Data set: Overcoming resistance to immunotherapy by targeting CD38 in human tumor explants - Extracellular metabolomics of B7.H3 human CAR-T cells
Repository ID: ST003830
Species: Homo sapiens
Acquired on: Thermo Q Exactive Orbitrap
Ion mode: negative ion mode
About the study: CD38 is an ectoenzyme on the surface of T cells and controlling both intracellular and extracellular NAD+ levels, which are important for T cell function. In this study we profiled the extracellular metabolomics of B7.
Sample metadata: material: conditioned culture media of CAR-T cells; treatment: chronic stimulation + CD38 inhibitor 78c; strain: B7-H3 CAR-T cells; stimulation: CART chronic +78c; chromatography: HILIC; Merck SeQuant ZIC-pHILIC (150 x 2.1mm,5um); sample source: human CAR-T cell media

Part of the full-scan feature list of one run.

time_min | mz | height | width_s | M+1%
3.66 | 357.044 | 2.6e5 | 16 | -
3.68 | 151.051 | 8.4e5 | 59 | -
3.70 | 133.991 | 7.3e5 | 5 | -
3.70 | 126.019 | 3.4e5 | 19 | -
3.70 | 122.061 | 3.4e5 | 15 | -
3.72 | 243.050 | 7.6e5 | 19 | 13
3.74 | 211.072 | 1.1e6 | 16 | 11
3.74 | 124.004 | 6.3e5 | 7 | -
3.74 | 299.040 | 3.0e5 | 22 | -
3.76 | 178.047 | 2.0e6 | 29 | 18
3.76 | 204.033 | 1.9e6 | 20 | -
3.76 | 145.014 | 1.7e6 | 31 | 6
3.76 | 194.045 | 1.5e6 | 13 | 10
3.76 | 138.056 | 1.0e6 | 23 | -
3.76 | 126.056 | 5.4e5 | 23 | -
3.76 | 345.126 | 5.3e5 | 10 | 20
3.76 | 149.047 | 5.0e5 | 19 | -
3.76 | 221.030 | 4.1e5 | 26 | -
3.76 | 350.017 | 3.3e5 | 14 | -
3.78 | 227.997 | 2.6e6 | 15 | 9
3.78 | 166.051 | 2.0e6 | 16 | 11
3.78 | 154.014 | 1.8e6 | 15 | 8
3.78 | 177.022 | 1.3e6 | 22 | 8
3.78 | 73.029 | 8.2e5 | 10 | -
3.78 | 115.003 | 7.5e5 | 31 | -
3.78 | 359.042 | 3.4e5 | 9 | -
3.78 | 251.912 | 3.0e5 | 12 | -
3.78 | 190.048 | 2.8e5 | 14 | -
3.78 | 253.910 | 2.7e5 | 10 | -
3.80 | 101.024 | 2.7e6 | 12 | -
3.80 | 203.002 | 8.4e5 | 14 | -
3.80 | 248.997 | 5.9e5 | 17 | 15
3.81 | 136.040 | 4.5e5 | 39 | -
3.81 | 232.119 | 4.2e5 | 36 | -
3.83 | 133.991 | 1.4e6 | 13 | -
3.83 | 182.046 | 7.7e5 | 38 | -
3.83 | 180.030 | 7.0e5 | 27 | -
3.83 | 125.035 | 6.1e5 | 20 | -
3.83 | 128.017 | 3.2e5 | 23 | -
3.85 | 164.035 | 3.6e5 | 31 | -
3.87 | 99.009 | 1.9e6 | 13 | 5
3.87 | 247.045 | 4.2e5 | 28 | -
3.89 | 228.051 | 9.0e5 | 32 | 10
3.89 | 174.077 | 2.9e5 | 28 | -
3.91 | 357.101 | 1.9e6 | 34 | 18
3.91 | 185.009 | 7.9e5 | 20 | -
3.91 | 132.056 | 6.6e5 | 10 | -
3.91 | 194.049 | 6.0e5 | 24 | -
3.91 | 218.067 | 5.5e5 | 14 | -
3.91 | 121.052 | 4.6e5 | 12 | -
3.91 | 158.028 | 2.9e5 | 23 | -
3.91 | 141.019 | 2.8e5 | 41 | -
3.91 | 204.051 | 2.7e5 | 27 | -
3.95 | 198.991 | 2.9e5 | 16 | -
3.97 | 199.024 | 7.1e5 | 21 | 10
3.97 | 281.077 | 2.7e5 | 25 | -
3.99 | 333.091 | 1.9e6 | 38 | 19
4.01 | 157.077 | 1.0e6 | 29 | -
4.01 | 232.924 | 8.2e5 | 7 | -
4.01 | 355.074 | 5.9e5 | 27 | -
4.01 | 252.087 | 4.9e5 | 25 | -
4.01 | 212.056 | 2.8e5 | 49 | -
4.03 | 277.056 | 2.8e5 | 20 | -
4.03 | 590.164 | 2.8e5 | 19 | -
4.05 | 291.097 | 4.0e5 | 42 | -
4.07 | 188.092 | 3.8e5 | 31 | -
4.07 | 429.027 | 2.8e5 | 23 | -
4.08 | 127.003 | 1.7e6 | 22 | 6
4.08 | 169.061 | 1.0e6 | 25 | -
4.08 | 115.040 | 8.1e5 | 30 | -
4.08 | 186.040 | 7.0e5 | 21 | -
4.08 | 192.033 | 5.6e5 | 43 | -
4.08 | 124.040 | 4.4e5 | 148 | -
4.08 | 258.061 | 3.3e5 | 27 | -
4.10 | 212.002 | 2.4e6 | 14 | 10
4.10 | 511.131 | 2.1e6 | 21 | 25
4.10 | 183.077 | 1.5e6 | 34 | 9
4.10 | 290.105 | 1.3e6 | 31 | -
4.10 | 124.059 | 9.8e5 | 30 | -
4.10 | 158.045 | 9.0e5 | 28 | -
4.10 | 589.161 | 8.3e5 | 21 | -
4.10 | 152.035 | 6.9e5 | 22 | -
4.10 | 479.196 | 6.3e5 | 46 | -
4.10 | 135.031 | 3.4e5 | 16 | -
4.10 | 196.025 | 3.1e5 | 35 | -
4.12 | 249.062 | 2.4e6 | 14 | 12
4.12 | 222.077 | 5.4e5 | 28 | -
4.14 | 230.066 | 9.4e5 | 15 | 11
4.16 | 181.995 | 5.8e5 | 16 | -
4.16 | 179.035 | 2.7e5 | 18 | -
4.18 | 161.045 | 7.7e5 | 30 | -
4.20 | 256.093 | 4.0e5 | 16 | -
4.24 | 469.100 | 3.1e5 | 32 | -
4.26 | 111.008 | 2.8e6 | 8 | 7
4.26 | 242.012 | 1.4e6 | 15 | -
4.26 | 389.091 | 1.0e6 | 26 | -
4.26 | 257.030 | 7.0e5 | 18 | -
4.26 | 311.040 | 3.1e5 | 18 | -
4.28 | 154.998 | 1.5e6 | 20 | 8
4.28 | 394.964 | 7.2e5 | 27 | -
4.28 | 153.990 | 6.4e5 | 20 | -
4.28 | 241.035 | 5.6e5 | 18 | -
4.28 | 297.084 | 3.0e5 | 37 | -
4.30 | 607.171 | 2.9e6 | 23 | 30
4.30 | 285.024 | 1.1e6 | 18 | 14
4.30 | 223.024 | 2.6e5 | 15 | -
4.32 | 75.009 | 1.7e6 | 10 | -
4.32 | 291.089 | 6.0e5 | 15 | 23
4.33 | 106.041 | 2.8e6 | 5 | -
4.33 | 134.061 | 2.5e6 | 24 | -
4.33 | 137.072 | 2.0e6 | 10 | -
4.33 | 132.056 | 1.9e6 | 5 | -
4.33 | 145.052 | 1.7e6 | 5 | -
4.33 | 171.067 | 1.2e6 | 5 | -
4.33 | 131.036 | 1.1e6 | 5 | -
4.33 | 121.052 | 1.1e6 | 5 | -
4.33 | 232.924 | 1.1e6 | 5 | -
4.33 | 148.051 | 1.1e6 | 5 | -
4.33 | 163.062 | 9.2e5 | 6 | -
4.33 | 133.052 | 8.1e5 | 6 | -
4.33 | 118.041 | 7.7e5 | 5 | -
4.33 | 134.036 | 7.3e5 | 6 | -
4.33 | 157.052 | 7.2e5 | 5 | -
4.33 | 122.036 | 6.9e5 | 5 | -
4.33 | 438.134 | 6.9e5 | 44 | 18
4.33 | 175.062 | 6.8e5 | 6 | -
4.33 | 159.067 | 6.2e5 | 5 | -
4.33 | 186.078 | 5.9e5 | 6 | -
4.33 | 136.051 | 5.9e5 | 5 | -
4.33 | 187.062 | 5.5e5 | 6 | -
4.33 | 120.056 | 5.4e5 | 5 | -
4.33 | 130.041 | 5.4e5 | 5 | -
4.33 | 189.078 | 4.9e5 | 6 | -
4.33 | 225.088 | 4.8e5 | 38 | -
4.33 | 198.078 | 4.5e5 | 6 | -
4.33 | 147.067 | 4.4e5 | 8 | -
4.33 | 150.067 | 4.2e5 | 8 | -
4.33 | 177.078 | 4.0e5 | 8 | -
4.33 | 162.067 | 4.0e5 | 6 | -
4.33 | 119.025 | 3.8e5 | 6 | -
4.33 | 108.020 | 3.8e5 | 3 | -
4.33 | 214.072 | 3.7e5 | 5 | -
4.33 | 160.051 | 3.4e5 | 7 | -
4.33 | 292.891 | 3.4e5 | 6 | -
4.33 | 173.082 | 3.3e5 | 6 | -
4.33 | 105.045 | 3.3e5 | 5 | -
4.33 | 158.082 | 3.2e5 | 29 | -
4.33 | 198.040 | 3.1e5 | 33 | -
4.33 | 196.062 | 3.1e5 | 7 | -
4.33 | 124.051 | 2.9e5 | 10 | -
4.33 | 243.098 | 2.7e5 | 29 | -
4.35 | 141.067 | 1.1e6 | 18 | -
4.35 | 103.003 | 1.0e6 | 21 | -
4.35 | 96.977 | 1.0e6 | 233 | -
4.35 | 131.071 | 4.7e5 | 25 | -
4.35 | 238.035 | 4.1e5 | 20 | -
4.35 | 167.046 | 3.7e5 | 39 | -
4.35 | 351.076 | 2.6e5 | 55 | -
4.37 | 89.024 | 1.0e6 | 10 | -
4.37 | 685.203 | 5.1e5 | 30 | -
4.37 | 474.172 | 3.7e5 | 16 | -
4.37 | 301.057 | 3.6e5 | 18 | -
4.37 | 218.563 | 3.2e5 | 38 | -
4.37 | 283.045 | 2.9e5 | 26 | -
4.39 | 137.072 | 2.4e6 | 5 | -
4.39 | 184.061 | 3.3e5 | 79 | -
4.39 | 215.056 | 3.0e5 | 31 | -
4.41 | 463.117 | 1.1e6 | 31 | 26
4.41 | 659.222 | 4.2e5 | 17 | -
4.41 | 455.075 | 4.1e5 | 24 | -
4.43 | 172.061 | 5.9e5 | 31 | -
4.43 | 132.012 | 4.9e5 | 24 | -
4.43 | 345.065 | 4.1e5 | 13 | -
4.45 | 277.017 | 1.2e6 | 8 | 16
4.45 | 296.100 | 7.1e5 | 25 | -
4.45 | 240.085 | 4.1e5 | 32 | -
4.47 | 137.072 | 2.7e6 | 39 | 10
4.47 | 288.108 | 2.1e6 | 20 | 13
4.47 | 310.111 | 1.4e6 | 54 | -
4.47 | 329.094 | 1.0e6 | 55 | 19
4.47 | 408.105 | 6.8e5 | 16 | 24
4.47 | 160.061 | 3.9e5 | 30 | -
4.47 | 263.098 | 3.8e5 | 40 | -
4.47 | 395.065 | 3.7e5 | 51 | -
4.49 | 307.126 | 1.0e6 | 48 | -
4.49 | 374.087 | 7.1e5 | 57 | 16
4.49 | 177.040 | 4.0e5 | 31 | -
4.49 | 615.233 | 3.9e5 | 15 | -
4.49 | 157.014 | 2.8e5 | 30 | -
4.51 | 188.062 | 5.5e5 | 44 | -
4.51 | 219.051 | 2.9e5 | 31 | -
4.51 | 307.083 | 2.7e5 | 20 | -
4.53 | 155.082 | 7.0e5 | 10 | -
4.53 | 543.109 | 5.9e5 | 15 | 32
4.53 | 725.195 | 5.6e5 | 25 | 38
4.53 | 228.115 | 5.2e5 | 49 | -
4.53 | 228.117 | 4.0e5 | 36 | -
4.53 | 86.025 | 3.5e5 | 26 | -
4.53 | 360.156 | 3.2e5 | 47 | -
4.55 | 112.040 | 7.4e5 | 43 | -
4.55 | 144.103 | 6.4e5 | 17 | -
4.55 | 465.180 | 2.8e5 | 32 | -
4.56 | 230.132 | 6.3e5 | 55 | -
4.56 | 211.024 | 5.9e5 | 16 | -
4.58 | 164.058 | 5.7e5 | 14 | -
4.58 | 244.083 | 5.3e5 | 31 | -
4.58 | 349.077 | 4.0e5 | 22 | -
4.60 | 215.067 | 3.3e5 | 39 | -
4.62 | 115.070 | 1.3e6 | 15 | -
4.64 | 236.092 | 1.2e6 | 36 | -
4.64 | 232.924 | 1.1e6 | 6 | -
4.64 | 117.055 | 8.3e5 | 37 | -
4.64 | 132.056 | 7.1e5 | 10 | -
4.64 | 113.048 | 5.5e5 | 14 | -
4.64 | 121.052 | 5.2e5 | 14 | -
4.64 | 443.063 | 3.8e5 | 13 | -
4.64 | 435.134 | 2.7e5 | 15 | -
4.66 | 243.051 | 2.2e6 | 24 | 10
4.66 | 509.077 | 1.4e6 | 21 | -
4.66 | 145.014 | 1.0e6 | 25 | -
4.66 | 115.003 | 9.8e5 | 26 | -
4.66 | 399.023 | 7.6e5 | 15 | -
4.66 | 99.008 | 7.0e5 | 28 | -
4.66 | 157.087 | 5.9e5 | 34 | -
4.66 | 169.014 | 5.6e5 | 29 | -
4.66 | 309.022 | 4.7e5 | 14 | -
4.66 | 157.052 | 4.1e5 | 26 | -
4.66 | 202.072 | 3.2e5 | 24 | -
4.66 | 333.063 | 2.7e5 | 8 | -
4.68 | 85.029 | 1.3e6 | 18 | -
4.68 | 143.976 | 5.2e5 | 25 | -
4.68 | 391.014 | 4.6e5 | 20 | -
4.68 | 269.030 | 4.5e5 | 25 | -
4.68 | 155.002 | 3.4e5 | 15 | -
4.68 | 240.051 | 3.3e5 | 24 | -
4.70 | 166.017 | 2.9e6 | 5 | -
4.70 | 227.019 | 9.2e5 | 24 | -
4.70 | 165.040 | 6.2e5 | 23 | -
4.72 | 210.040 | 8.5e5 | 18 | -
4.72 | 151.003 | 6.5e5 | 17 | -
4.72 | 389.058 | 4.3e5 | 54 | -
4.72 | 506.150 | 2.7e5 | 18 | -
4.74 | 117.019 | 1.2e6 | 33 | -
4.74 | 499.138 | 5.3e5 | 20 | -
4.74 | 146.082 | 4.5e5 | 37 | -
4.74 | 273.072 | 3.4e5 | 45 | -
4.74 | 307.140 | 2.7e5 | 28 | -
4.74 | 174.056 | 2.6e5 | 16 | -
4.74 | 305.096 | 2.6e5 | 52 | -
4.76 | 221.066 | 1.2e6 | 34 | -
4.76 | 158.061 | 3.5e5 | 55 | -
4.78 | 315.035 | 5.2e5 | 23 | -
4.78 | 628.183 | 5.1e5 | 21 | 30
4.79 | 189.004 | 9.1e5 | 40 | -
4.79 | 113.024 | 5.9e5 | 36 | -
4.79 | 312.108 | 5.5e5 | 13 | -
4.79 | 477.052 | 5.3e5 | 21 | -
4.79 | 225.040 | 3.4e5 | 25 | -
4.79 | 231.141 | 3.4e5 | 46 | -
4.79 | 350.036 | 3.0e5 | 24 | -
4.79 | 161.009 | 3.0e5 | 32 | -
4.81 | 164.064 | 1.4e6 | 8 | -
4.81 | 570.213 | 1.0e6 | 38 | 37
4.81 | 221.030 | 8.8e5 | 32 | -
4.81 | 322.077 | 7.0e5 | 40 | -
4.81 | 463.084 | 6.6e5 | 20 | -
4.81 | 76.779 | 3.2e5 | 55 | -
4.81 | 164.094 | 3.1e5 | 14 | -
4.81 | 510.080 | 3.0e5 | 22 | -
4.81 | 110.036 | 2.7e5 | 46 | -
4.83 | 165.069 | 9.8e5 | 17 | -
4.83 | 573.139 | 8.5e5 | 34 | -
4.83 | 258.076 | 6.1e5 | 22 | -
4.83 | 150.056 | 5.3e5 | 29 | -
4.83 | 233.092 | 5.1e5 | 47 | -
4.83 | 83.014 | 4.4e5 | 20 | -
4.83 | 353.097 | 4.1e5 | 38 | -
4.83 | 236.105 | 4.0e5 | 103 | -
4.83 | 164.129 | 3.7e5 | 16 | -
4.83 | 706.215 | 3.5e5 | 28 | -
4.85 | 307.093 | 1.4e6 | 54 | -
4.85 | 307.097 | 1.1e6 | 53 | -
4.85 | 171.029 | 8.6e5 | 30 | -
4.85 | 258.007 | 4.6e5 | 14 | -
4.85 | 465.099 | 3.6e5 | 11 | -
4.85 | 164.047 | 3.2e5 | 11 | -
4.85 | 154.062 | 2.8e5 | 45 | -
4.87 | 546.154 | 8.6e5 | 16 | -
4.87 | 541.112 | 7.7e5 | 36 | -
4.87 | 306.058 | 4.7e5 | 11 | -
4.87 | 281.098 | 3.2e5 | 11 | -
4.89 | 595.171 | 2.9e6 | 16 | 27
4.89 | 101.024 | 1.8e6 | 21 | -
4.89 | 173.095 | 1.7e6 | 16 | -
4.89 | 125.024 | 1.1e6 | 31 | -
4.89 | 408.140 | 9.6e5 | 14 | 25
4.89 | 265.074 | 8.9e5 | 32 | -
4.89 | 148.048 | 8.5e5 | 15 | -
4.89 | 274.127 | 7.6e5 | 57 | -
4.89 | 323.106 | 6.3e5 | 41 | -
4.89 | 279.038 | 4.3e5 | 14 | -
4.89 | 208.061 | 4.2e5 | 34 | -
4.89 | 102.056 | 4.0e5 | 29 | -
4.89 | 172.098 | 3.0e5 | 53 | -
4.89 | 190.072 | 3.0e5 | 22 | -
4.91 | 128.035 | 1.8e6 | 56 | -
4.91 | 542.126 | 1.5e6 | 23 | -
4.91 | 190.087 | 1.2e6 | 24 | 22
4.91 | 204.064 | 9.9e5 | 16 | -
4.91 | 217.035 | 9.8e5 | 23 | -
4.91 | 265.043 | 8.3e5 | 16 | -
4.91 | 197.076 | 7.7e5 | 34 | -
4.91 | 192.048 | 7.1e5 | 24 | -
4.91 | 156.075 | 6.5e5 | 13 | -
4.91 | 266.118 | 6.3e5 | 23 | 27
4.91 | 141.019 | 5.7e5 | 36 | -
4.91 | 253.075 | 4.5e5 | 13 | -
4.91 | 192.013 | 4.3e5 | 31 | -
4.91 | 244.099 | 3.8e5 | 22 | -
4.91 | 234.077 | 3.0e5 | 22 | -
4.91 | 479.159 | 2.7e5 | 32 | -
4.91 | 218.054 | 2.7e5 | 34 | -
4.93 | 393.112 | 1.5e6 | 29 | 20
4.93 | 454.065 | 1.4e6 | 22 | -
4.93 | 164.077 | 1.2e6 | 16 | -
4.93 | 478.066 | 9.4e5 | 25 | 32
4.93 | 409.128 | 4.7e5 | 13 | -
4.93 | 231.044 | 4.7e5 | 34 | -
4.93 | 162.056 | 4.4e5 | 37 | -
4.93 | 153.019 | 3.8e5 | 29 | -
4.93 | 143.035 | 3.5e5 | 24 | -
4.93 | 164.015 | 3.5e5 | 7 | -
4.95 | 112.040 | 2.1e6 | 39 | -
4.95 | 434.087 | 7.3e5 | 18 | -
4.95 | 410.087 | 7.2e5 | 17 | 23
4.95 | 197.009 | 5.6e5 | 23 | -
4.95 | 520.122 | 3.0e5 | 16 | -
4.95 | 330.063 | 3.0e5 | 29 | -
4.95 | 119.035 | 2.8e5 | 13 | -
4.97 | 145.070 | 3.0e5 | 18 | -
4.99 | 312.094 | 4.4e5 | 25 | -
4.99 | 543.129 | 4.2e5 | 23 | -
4.99 | 525.066 | 2.7e5 | 23 | -
5.00 | 518.126 | 2.1e6 | 21 | 20
5.00 | 451.026 | 3.3e5 | 22 | -
5.00 | 745.223 | 3.0e5 | 20 | -
5.02 | 91.040 | 2.5e6 | 3 | -
5.02 | 245.077 | 1.9e6 | 16 | 14
5.02 | 258.061 | 1.7e6 | 28 | 13
5.02 | 173.009 | 7.4e5 | 29 | -
5.02 | 323.139 | 3.5e5 | 18 | -
5.04 | 525.117 | 2.6e5 | 26 | -
5.06 | 277.056 | 3.3e5 | 60 | -
5.08 | 188.986 | 1.1e6 | 20 | -
5.10 | 185.056 | 3.3e5 | 60 | -
5.12 | 92.043 | 2.7e6 | 5 | -
5.12 | 435.063 | 4.8e5 | 15 | -
5.12 | 317.051 | 4.5e5 | 20 | -
5.12 | 82.954 | 4.1e5 | 18 | -
5.12 | 103.999 | 3.4e5 | 146 | -
5.12 | 147.066 | 3.2e5 | 24 | -
5.12 | 381.043 | 3.0e5 | 32 | -
5.14 | 644.250 | 9.3e5 | 25 | -
5.14 | 244.118 | 3.9e5 | 42 | -
5.14 | 150.023 | 3.8e5 | 9 | -
5.14 | 459.164 | 2.6e5 | 13 | -
5.16 | 151.006 | 2.6e6 | 5 | -
5.16 | 317.068 | 5.6e5 | 17 | -
5.16 | 182.046 | 4.5e5 | 32 | -
5.18 | 414.086 | 7.2e5 | 41 | -
5.18 | 100.040 | 7.0e5 | 22 | -
5.18 | 91.028 | 3.4e5 | 10 | -
5.20 | 91.016 | 8.6e5 | 7 | -
5.20 | 241.035 | 5.3e5 | 44 | -
5.20 | 88.040 | 3.8e5 | 48 | -
5.20 | 645.254 | 3.1e5 | 23 | -
5.22 | 190.076 | 1.4e6 | 14 | -
5.22 | 196.028 | 9.0e5 | 33 | -
5.22 | 294.145 | 3.3e5 | 36 | -
5.22 | 209.083 | 2.8e5 | 13 | -
5.23 | 107.036 | 2.2e6 | 6 | -
5.23 | 178.051 | 1.1e6 | 6 | -
5.23 | 353.049 | 1.1e6 | 8 | -
5.23 | 192.066 | 8.2e5 | 6 | -
5.23 | 175.047 | 7.3e5 | 14 | -
5.23 | 153.067 | 7.0e5 | 22 | -
5.23 | 121.052 | 6.7e5 | 9 | -
5.23 | 132.056 | 6.4e5 | 16 | -
5.23 | 391.081 | 6.1e5 | 14 | -
5.23 | 131.036 | 5.1e5 | 6 | -
5.23 | 136.028 | 4.1e5 | 17 | -
5.23 | 189.021 | 4.0e5 | 17 | -
5.23 | 299.040 | 3.2e5 | 30 | -
5.23 | 232.118 | 3.1e5 | 36 | -
5.23 | 159.067 | 2.9e5 | 16 | -
5.23 | 198.078 | 2.6e5 | 15 | -
5.25 | 293.051 | 1.0e6 | 15 | -
5.25 | 333.091 | 5.8e5 | 7 | -
5.25 | 197.005 | 3.8e5 | 16 | -
5.25 | 214.108 | 3.1e5 | 28 | -
